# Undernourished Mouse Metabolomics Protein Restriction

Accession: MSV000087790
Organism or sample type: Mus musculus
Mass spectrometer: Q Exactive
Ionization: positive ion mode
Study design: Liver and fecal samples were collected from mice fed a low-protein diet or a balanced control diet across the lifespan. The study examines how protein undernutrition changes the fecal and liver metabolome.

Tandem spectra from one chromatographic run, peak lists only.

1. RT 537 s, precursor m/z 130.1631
Minor (up to 5%): 78.0011, 86.0989, 113.9671, 74.0258, 96.0126
Moderate (5 to 30%): 74.0988, 57.0719, 87.0068
Major (over 30%): 130.1631, 88.1148

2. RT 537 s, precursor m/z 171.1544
Minor (up to 5%): 101.1152, 84.9112, 94.1329, 103.9641, 89.8595
Moderate (5 to 30%): 55.0561, 100.1151
Major (over 30%): 72.0466, 89.0736, 171.1543, 83.0880

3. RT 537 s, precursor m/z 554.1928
Minor (up to 5%): 373.0901, 151.0799, 149.0492, 209.0179, 207.0378, 75.0283, 114.0769, 61.0124, 359.0373, 303.0278, 265.0286
Moderate (5 to 30%): 268.9865, 283.0388, 227.0289, 267.0060, 297.0914, 167.0605, 281.0579
Major (over 30%): 225.0495, 73.0490, 355.0799, 91.0601, 371.1120, 223.0702, 299.0702, 285.0182

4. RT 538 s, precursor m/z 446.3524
Minor (up to 5%): 206.1320, 123.0841, 71.0875, 109.1043, 189.0965, 152.0870, 135.0842, 107.0886, 111.1201, 192.1161, 178.0994
Moderate (5 to 30%): 69.0720, 191.1123, 83.0880, 55.0561, 150.0720, 428.3752, 95.0885, 149.1009, 205.1282, 57.0718, 97.1040, 163.1172, 81.0723, 428.3359, 177.0968, 400.3425, 427.3692, 137.1001, 203.1124, 67.0562, 122.0762
Major (over 30%): 165.0959, 151.0799, 446.3513, 166.0994

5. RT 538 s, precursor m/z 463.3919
Minor (up to 5%): 137.1364, 67.0560, 203.1493, 217.1284, 345.2874, 187.1183, 175.1167, 151.0799, 219.1465, 123.1207, 166.0987, 191.1129, 71.0877, 231.1447, 426.3593, 119.0890, 121.1049, 82.0277
Moderate (5 to 30%): 427.3685, 69.0720, 83.0880, 205.1289, 95.0884, 177.0599, 55.0561, 163.1169, 81.0722, 149.1007, 57.0717, 97.1040, 137.1002, 203.1133, 177.0957, 445.3759, 109.1043
Major (over 30%): 165.0960

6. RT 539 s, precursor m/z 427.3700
Minor (up to 5%): 163.1167, 149.1003, 351.1915, 119.0887, 131.0896, 123.1210, 67.0562, 51.0055, 57.0718, 57.9563
Moderate (5 to 30%): 69.0719, 109.1045, 137.1001, 191.1125, 95.0884, 55.0560, 205.1271, 83.0881, 81.0720
Major (over 30%): 165.0961, 427.3699

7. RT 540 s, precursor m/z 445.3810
Minor (up to 5%): 163.1168, 85.1040, 151.0802, 71.0878, 175.1170, 345.2873, 67.0563, 111.1200, 203.1485, 139.0797, 201.1339, 219.1446, 93.0724, 199.1177, 179.1120, 121.1050, 79.0566, 137.1361
Moderate (5 to 30%): 69.0719, 427.3680, 205.1283, 83.0880, 55.0561, 81.0724, 191.1125, 57.0719, 177.0959, 149.1010, 109.1045, 97.1040, 95.0885, 203.1124, 137.1000, 231.1449, 107.0887
Major (over 30%): 165.0959

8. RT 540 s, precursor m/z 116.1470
Minor (up to 5%): 70.0672, 81.0723, 72.0830, 71.0878, 55.0562, 100.1151, 60.0463, 56.0513, 57.0717, 79.0566
Major (over 30%): 116.1468, 74.0986, 98.0993

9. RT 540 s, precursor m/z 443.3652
Minor (up to 5%): 163.1166, 83.0881, 105.0726, 137.1364, 415.3289, 291.2772, 97.1043, 71.0513, 121.1051, 119.0886, 123.1199
Moderate (5 to 30%): 205.1281, 149.1002, 443.3640, 81.0723, 109.1045, 137.1005, 95.0882, 177.0958, 69.0720, 67.0563, 191.1121, 425.3512
Major (over 30%): 165.0959

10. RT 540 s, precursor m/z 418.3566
Minor (up to 5%): 191.1118, 55.0560, 97.1042, 79.0568, 161.0649, 149.1009, 67.0563, 57.0718, 175.0813, 176.0887, 281.1926, 290.2083, 107.0524, 289.2065, 266.7211, 397.2082, 168.9134, 66.9312
Moderate (5 to 30%): 150.0716, 69.0720, 151.0801, 81.0723, 121.0684, 109.0679, 95.0886, 108.0604, 109.1044, 163.0802, 149.0639, 83.0879
Major (over 30%): 418.3570, 137.0639, 400.3454, 177.0963, 136.0560, 138.0717

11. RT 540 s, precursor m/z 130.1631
Minor (up to 5%): 78.0012, 86.0989, 113.9673, 84.0832
Moderate (5 to 30%): 74.0986, 57.0718, 87.0067
Major (over 30%): 130.1630, 88.1147

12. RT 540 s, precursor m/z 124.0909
Moderate (5 to 30%): 83.0627, 112.9633, 118.8867
Major (over 30%): 124.0902

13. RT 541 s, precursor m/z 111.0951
Minor (up to 5%): 93.0475, 88.0068, 69.0468, 83.0627, 101.9316
Moderate (5 to 30%): 70.0673
Major (over 30%): 111.0950

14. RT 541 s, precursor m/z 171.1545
Minor (up to 5%): 88.1144, 57.0801
Moderate (5 to 30%): 100.1151, 55.0562
Major (over 30%): 72.0466, 89.0736, 171.1543, 83.0880

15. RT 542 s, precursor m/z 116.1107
Minor (up to 5%): 71.0877, 57.0718, 56.0514, 79.0565, 60.0464
Moderate (5 to 30%): 116.1105, 70.0672, 81.0723, 72.0829
Major (over 30%): 74.0986, 98.0994

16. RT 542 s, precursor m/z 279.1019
Minor (up to 5%): 173.0563, 102.0445, 228.9500, 251.8798, 121.9485, 81.0721, 140.0769, 61.9883, 73.9932
Moderate (5 to 30%): 149.0279
Major (over 30%): 279.1015, 219.0633, 201.0528

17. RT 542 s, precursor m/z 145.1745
Minor (up to 5%): 103.9587, 72.0830, 100.0787, 55.0562
Major (over 30%): 121.9699, 100.1152, 62.9311

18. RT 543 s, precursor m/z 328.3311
Moderate (5 to 30%): 57.0718, 311.3053, 226.9013, 255.2949, 72.0332, 68.9628
Major (over 30%): 62.0621, 328.3308

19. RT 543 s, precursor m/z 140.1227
Minor (up to 5%): 123.0961, 98.0867, 97.1229, 99.1365, 114.8588, 106.1278
Moderate (5 to 30%): 70.0673, 116.9755, 69.0720, 55.0310, 72.0829, 140.1217, 97.0790
Major (over 30%): 58.0671, 83.0628

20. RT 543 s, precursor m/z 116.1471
Minor (up to 5%): 81.0724, 72.0829, 71.0877, 100.1151, 79.0566, 57.0718, 88.1148, 55.0561, 56.0514
Moderate (5 to 30%): 70.0673
Major (over 30%): 116.1469, 74.0986, 98.0994

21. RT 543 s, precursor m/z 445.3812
Minor (up to 5%): 409.3588, 71.0878, 111.1198, 113.0644, 135.1212, 51.0192
Moderate (5 to 30%): 69.0720, 83.0880, 55.0562, 81.0722, 177.0964, 57.0718, 95.0884, 149.1007, 205.1277, 191.1125, 137.1004, 175.1170, 107.0890, 163.1168, 119.0892, 97.1040, 121.1046, 67.0564, 231.1452, 109.1050
Major (over 30%): 165.0960, 427.3685

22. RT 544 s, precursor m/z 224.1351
Minor (up to 5%): 114.9519, 90.9503, 159.9518, 137.9683, 74.9551, 102.9511, 58.0670, 118.9465, 182.9911, 96.9406, 84.9399, 132.9633, 100.9347
Moderate (5 to 30%): 97.9717, 93.0727, 56.9442, 131.9784, 72.9393, 200.9787, 155.9796, 177.9618, 165.0595, 73.0670, 91.0570, 121.0684, 79.0565, 156.9880
Major (over 30%): 113.9671, 159.9741, 141.9630, 224.1345

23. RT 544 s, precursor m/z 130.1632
Minor (up to 5%): 78.0011, 113.9669, 84.0832, 74.0255, 86.0988, 53.0042, 70.0674
Moderate (5 to 30%): 74.0987, 57.0719, 87.0068
Major (over 30%): 130.1631, 88.1148

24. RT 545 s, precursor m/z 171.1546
Minor (up to 5%): 82.9338
Moderate (5 to 30%): 83.0880, 55.0562
Major (over 30%): 171.1543, 72.0466, 89.0736, 100.1151

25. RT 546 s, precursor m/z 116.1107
Minor (up to 5%): 57.0718, 55.0561, 60.0464, 56.0514, 79.0565, 98.0741, 58.0671
Moderate (5 to 30%): 70.0673, 81.0722, 72.0830, 71.0876
Major (over 30%): 74.0987, 98.0994, 116.1106

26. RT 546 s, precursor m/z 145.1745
Minor (up to 5%): 103.9585, 72.0829, 55.0562, 131.9655, 122.9733
Major (over 30%): 121.9699, 62.9311, 100.1151

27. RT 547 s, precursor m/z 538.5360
Minor (up to 5%): 255.8432, 172.8510, 93.0729, 184.0813, 55.0561, 308.9847, 243.0070, 81.0720, 248.2527, 71.0877
Moderate (5 to 30%): 82.0676, 104.1102, 520.5198, 282.2883, 252.2764, 79.0567, 67.0564, 56.0515, 57.0718
Major (over 30%): 264.2764

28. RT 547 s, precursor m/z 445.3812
Minor (up to 5%): 203.1490, 445.3794, 111.1204, 67.0564, 179.1122, 133.1055, 217.1286, 121.1050, 189.1336, 85.1037, 119.0892
Moderate (5 to 30%): 69.0720, 83.0880, 191.1125, 149.1004, 55.0562, 57.0718, 205.1283, 81.0723, 231.1454, 71.0877, 95.0887, 97.1041, 93.0727, 137.1001, 177.0970, 109.1046, 203.1127, 219.1442, 107.0890, 175.1172, 163.1169, 409.3600, 189.0964
Major (over 30%): 165.0960, 427.3701

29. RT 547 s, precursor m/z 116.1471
Minor (up to 5%): 71.0876, 72.0829, 57.0718, 55.0561, 58.0671, 100.1149, 60.0464, 56.0514, 98.0743
Moderate (5 to 30%): 70.0673, 81.0724
Major (over 30%): 116.1469, 74.0987, 98.0994

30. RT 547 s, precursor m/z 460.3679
Minor (up to 5%): 119.0893, 109.1046, 69.0720, 149.1006, 81.0723, 95.0884, 55.0562, 152.0880, 163.1163, 177.0962, 67.0564, 191.1124, 135.0848
Moderate (5 to 30%): 164.0882, 442.3562, 136.0927, 137.1005, 414.3614, 205.1286, 166.0997, 121.0688
Major (over 30%): 165.0961, 460.3685

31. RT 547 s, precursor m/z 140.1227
Minor (up to 5%): 93.0967
Moderate (5 to 30%): 70.0673, 116.9756, 98.0742, 69.0720, 72.0830, 55.0310, 74.0988, 140.1224, 123.0955, 122.0749, 99.0582
Major (over 30%): 58.0671, 83.0628

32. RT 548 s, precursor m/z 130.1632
Minor (up to 5%): 78.0012, 70.0675, 113.9673, 86.0989, 74.0259, 53.0040
Moderate (5 to 30%): 74.0987, 57.0719, 87.0067
Major (over 30%): 130.1631, 88.1148

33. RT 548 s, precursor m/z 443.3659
Moderate (5 to 30%): 95.0884, 205.1286, 109.1046, 123.1204, 105.0726, 93.0730, 443.3601, 137.1365, 57.0719, 79.0565, 242.0109, 55.0563, 137.1003, 69.0720, 314.1030, 202.9923
Major (over 30%): 165.0960, 81.0724

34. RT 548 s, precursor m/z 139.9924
Minor (up to 5%): 81.0471, 97.0792, 93.0437, 65.0836, 66.8847
Moderate (5 to 30%): 69.0719, 70.0673, 116.9755, 55.0310, 72.0832, 74.0989, 123.0953
Major (over 30%): 58.0671, 83.0629

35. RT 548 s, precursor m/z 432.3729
Minor (up to 5%): 107.0523, 105.0731, 164.0884, 67.0563, 135.0843, 175.0805, 177.0964
Moderate (5 to 30%): 150.0723, 191.1124, 123.0842, 122.0764, 95.0885, 152.0878
Major (over 30%): 151.0800, 414.3612

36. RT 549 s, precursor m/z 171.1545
Minor (up to 5%): 110.1314, 50.9191
Moderate (5 to 30%): 83.0880, 55.0562
Major (over 30%): 72.0466, 171.1543, 89.0736, 100.1151

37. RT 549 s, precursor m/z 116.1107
Minor (up to 5%): 72.0830, 57.0718, 56.0514, 60.0466, 55.0561, 58.0670, 79.0565
Moderate (5 to 30%): 70.0673, 81.0724, 71.0877
Major (over 30%): 74.0986, 98.0994, 116.1105

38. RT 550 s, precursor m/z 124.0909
Moderate (5 to 30%): 83.0628, 107.0638
Major (over 30%): 124.0909

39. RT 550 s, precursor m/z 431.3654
Minor (up to 5%): 135.0849, 109.1043, 306.0459, 203.1118, 163.1158, 103.0292, 142.8843
Moderate (5 to 30%): 191.1123, 69.0720, 177.0966, 55.0562, 413.3533, 83.0880, 81.0724, 95.0882, 97.1039, 57.0718, 167.0751, 111.1203, 205.1281, 123.0842, 414.3648, 165.0960, 67.0562, 105.0733
Major (over 30%): 151.0799

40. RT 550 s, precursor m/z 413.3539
Moderate (5 to 30%): 205.1278, 165.0957, 95.0883, 69.0719, 177.0959, 81.0722, 55.0561, 83.0882, 67.0564, 149.1005, 97.1043, 400.4324, 57.0719, 219.1440, 123.0844, 239.7426, 135.0844, 232.0198, 159.1339, 57.9758, 80.9365, 80.0257, 159.1979, 228.1926
Major (over 30%): 151.0800, 413.3537, 191.1122
